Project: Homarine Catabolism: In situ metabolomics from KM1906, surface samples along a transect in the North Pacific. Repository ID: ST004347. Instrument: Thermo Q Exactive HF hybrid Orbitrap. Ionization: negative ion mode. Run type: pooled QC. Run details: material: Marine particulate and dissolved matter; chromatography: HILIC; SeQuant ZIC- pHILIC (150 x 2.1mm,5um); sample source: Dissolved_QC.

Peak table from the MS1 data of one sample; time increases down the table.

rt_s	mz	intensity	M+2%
1207	135.030	6.9e4	-
1207	154.062	6.5e4	-
1207	420.856	5.1e4	-
1207	118.951	5.0e4	-
1207	141.066	4.6e4	-
1207	155.046	4.2e4	-
1207	147.030	4.1e4	-
1207	128.035	4.0e4	-
1207	84.044	3.7e4	-
1207	172.007	3.0e4	-
1208	164.082	6.3e4	-
1208	392.864	4.8e4	-
1209	65.997	2.2e5	-
1209	76.003	9.1e4	-
1209	151.062	8.6e4	-
1209	87.019	6.1e4	-
1209	498.832	5.3e4	-
1210	123.601	4.4e4	-
1211	174.962	5.6e4	-
1211	96.987	4.8e4	-
1211	205.073	4.7e4	-
1211	112.998	4.6e4	-
1213	135.944	2.2e5	-
1213	109.941	6.4e4	-
1213	141.030	5.3e4	-
1214	322.887	7.6e4	-
1214	394.851	5.5e4	-
1214	103.998	4.9e4	-
1214	392.864	4.6e4	-
1215	72.008	6.1e4	-
1215	84.027	4.8e4	-
1216	72.992	7.3e4	-
1217	135.944	2.3e5	-
1217	212.019	1.2e5	-
1217	234.922	6.9e4	-
1218	143.107	2.9e5	-
1218	157.087	4.8e4	-
1218	61.010	4.5e4	-
1219	117.091	6.3e4	-
1220	222.926	4.5e4	-
1221	115.029	4.4e4	-
1221	96.959	1.8e5	-
1221	283.630	5.4e4	-
1221	170.028	4.4e4	-
1222	420.856	5.9e4	-
1222	176.082	4.4e4	-
1223	74.993	7.3e4	-
1223	146.024	3.9e4	-
1224	235.122	5.3e4	-
1225	124.051	2.2e5	-
1225	203.094	5.7e4	-
1225	145.983	4.6e4	-
1225	158.072	4.3e4	-
1226	212.240	1.1e5	-
1226	206.950	7.5e4	-
1226	200.094	6.8e4	-
1226	203.057	5.5e4	-
1226	165.019	5.3e4	-
1226	142.040	4.7e4	-
1226	414.846	4.5e4	-
1227	212.017	1.0e5	-
1227	100.039	8.9e4	-
1227	250.948	5.8e4	-
1227	169.087	3.6e4	-
1228	227.302	8.7e4	-
1228	183.067	7.7e4	-
1228	96.987	5.7e4	-
1228	230.105	4.7e4	-
1229	272.884	1.2e5	-
1229	162.078	6.0e4	-
1229	95.975	4.0e4	-
1230	95.060	4.9e4	-
1231	322.886	6.3e4	-
1231	216.922	5.5e4	-
1231	113.023	3.6e4	-
1232	97.040	2.2e5	-
1232	61.970	8.1e4	-
1232	84.027	4.7e4	-
1233	211.912	2.9e5	-
1233	62.021	5.1e4	-
1234	212.235	1.6e5	-
1234	137.046	7.9e4	-
1234	110.024	6.7e4	-
1234	143.071	5.1e4	-
1234	196.929	4.3e4	-
1235	96.008	1.4e5	-
1235	94.004	1.0e5	-
1235	228.089	9.1e4	-
1235	135.030	8.9e4	-
1235	184.063	8.4e4	-
1235	243.100	5.8e4	-
1235	132.020	5.7e4	-
1235	78.966	5.5e4	-
1235	94.040	5.2e4	-
1235	123.030	4.7e4	-
1235	178.963	4.6e4	-
1236	406.903	8.4e4	-
1236	174.947	5.8e4	-
1236	116.079	4.0e4	-
1236	182.057	3.5e4	-
1237	93.019	9.4e4	-
1237	92.032	8.5e4	-
1237	158.047	8.4e4	-
1237	151.062	8.3e4	-
1237	103.998	6.1e4	-
1237	116.959	3.2e4	-
1237	310.878	7.5e4	-
1238	107.043	2.5e5	-
1238	119.024	1.9e5	-
1238	146.035	1.4e5	-
1238	114.019	1.3e5	-
1238	120.019	1.1e5	-
1238	158.944	7.8e4	-
1238	135.067	7.2e4	-
1238	204.089	7.2e4	-
1238	180.078	5.3e4	-
1238	162.030	4.4e4	-
1238	85.040	4.0e4	-
1238	122.024	4.0e4	-
1239	138.067	1.8e5	-
1239	177.078	1.7e5	-
1239	157.012	8.1e4	-
1239	119.061	6.5e4	-
1239	146.055	5.9e4	-
1240	81.045	3.2e5	-
1240	111.055	2.2e5	-
1240	76.987	9.6e4	-
1240	193.073	9.2e4	-
1240	179.057	8.3e4	-
1240	61.036	7.4e4	-
1240	152.035	6.2e4	-
1240	116.034	5.7e4	-
1240	135.019	4.9e4	-
1241	124.051	2.8e5	-
1241	98.024	2.5e5	-
1241	140.046	1.4e5	-
1241	212.018	1.2e5	-
1241	174.078	8.0e4	-
1241	72.008	7.8e4	-
1241	104.024	6.6e4	-
1241	141.066	5.1e4	-
1241	128.034	4.7e4	-
1241	147.056	3.7e4	-
1242	272.923	7.2e4	-
1242	117.091	7.2e4	-
1242	126.030	5.8e4	-
1242	283.630	5.8e4	-
1242	146.097	5.2e4	-
1242	222.927	4.8e4	-
1242	157.086	4.5e4	-
1243	95.024	3.3e5	-
1243	118.040	3.2e5	-
1243	175.062	2.7e5	-
1243	116.024	1.2e5	-
1243	96.056	1.1e5	-
1243	216.089	1.0e5	-
1243	98.035	9.8e4	-
1243	94.029	9.6e4	-
1243	178.062	8.5e4	-
1243	147.030	8.3e4	-
1243	205.073	7.3e4	-
1243	176.046	7.2e4	-
1243	112.998	7.0e4	-
1243	159.031	6.6e4	-
1243	87.019	6.2e4	-
1243	141.030	6.0e4	-
1243	394.851	5.9e4	-
1243	215.083	5.5e4	-
1243	149.035	5.0e4	-
1243	153.030	4.6e4	-
1244	130.040	3.0e5	-
1244	101.060	3.0e5	-
1244	133.051	2.8e5	-
1244	159.067	2.7e5	-
1244	108.019	2.4e5	-
1244	121.040	2.3e5	-
1244	90.009	2.0e5	-
1244	187.062	2.0e5	-
1244	147.067	1.9e5	-
1244	99.019	1.6e5	-
1244	202.073	1.6e5	-
1244	161.046	1.5e5	-
1244	150.030	1.2e5	-
1244	133.040	1.2e5	-
1244	154.062	8.8e4	-
1244	151.051	8.8e4	-
1244	156.056	7.3e4	-
1244	203.094	6.9e4	-
1244	191.094	6.7e4	-
1244	169.051	5.9e4	-
1244	158.072	5.7e4	-
1244	164.065	5.6e4	-
1244	276.932	5.1e4	-
1244	217.073	4.8e4	-
1244	146.024	4.6e4	-
1244	95.060	4.6e4	-
1246	198.954	8.2e4	-
1246	314.887	5.3e4	-
1246	113.024	4.4e4	-
1247	61.001	2.6e5	-
